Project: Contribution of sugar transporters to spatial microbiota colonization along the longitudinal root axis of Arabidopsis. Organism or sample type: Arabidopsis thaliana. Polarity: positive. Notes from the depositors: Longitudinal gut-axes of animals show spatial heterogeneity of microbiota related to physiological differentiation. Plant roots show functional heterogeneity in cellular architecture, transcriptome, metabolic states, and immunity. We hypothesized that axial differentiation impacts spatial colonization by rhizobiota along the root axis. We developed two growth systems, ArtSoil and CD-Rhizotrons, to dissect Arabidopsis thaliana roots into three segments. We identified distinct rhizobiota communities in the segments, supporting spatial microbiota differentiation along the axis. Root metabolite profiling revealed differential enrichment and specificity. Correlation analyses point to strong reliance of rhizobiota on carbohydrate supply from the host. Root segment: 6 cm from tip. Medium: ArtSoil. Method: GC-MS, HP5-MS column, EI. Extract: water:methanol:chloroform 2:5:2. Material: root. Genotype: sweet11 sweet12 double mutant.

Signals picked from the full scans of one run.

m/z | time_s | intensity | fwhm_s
86.1 | 741 | 1.8e3 | 2
89.0 | 741 | 1.8e3 | 3
86.0 | 741 | 1.8e3 | 3
286.1 | 741 | 1.5e3 | 2
84.0 | 742 | 1.6e3 | 3
397.2 | 742 | 6.4e3 | 2
377.1 | 742 | 5.4e3 | 2
285.0 | 742 | 1.6e3 | 2
215.0 | 742 | 1.3e3 | 2
129.0 | 743 | 3.8e3 | 3
117.0 | 743 | 9.3e3 | 2
132.0 | 743 | 3.5e3 | 3
145.0 | 743 | 2.1e3 | 2
210.9 | 744 | 2.6e3 | 3
283.0 | 744 | 1.6e3 | 3
214.1 | 746 | 2.2e3 | 2
323.1 | 747 | 1.8e3 | 2
189.0 | 748 | 3.6e3 | 2
403.1 | 748 | 3.2e3 | 2
85.0 | 748 | 1.7e3 | 2
404.1 | 748 | 1.5e3 | 1
341.0 | 748 | 2.6e3 | 2
591.2 | 748 | 1.9e3 | 2
221.1 | 748 | 8.0e3 | 2
281.0 | 748 | 3.3e3 | 4
71.0 | 748 | 2.1e3 | 3
295.0 | 748 | 1.5e3 | 2
592.2 | 748 | 1.4e3 | 2
415.0 | 748 | 1.8e3 | 2
326.1 | 748 | 3.5e3 | 2
327.0 | 748 | 2.3e3 | 2
271.0 | 749 | 2.7e3 | 2
355.0 | 750 | 8.4e3 | 2
245.1 | 750 | 5.6e3 | 2
401.0 | 750 | 2.2e3 | 2
231.1 | 750 | 2.4e3 | 2
205.0 | 750 | 1.5e3 | 5
243.0 | 753 | 1.3e3 | 3
307.1 | 758 | 2.3e3 | 2
245.0 | 758 | 3.0e3 | 4
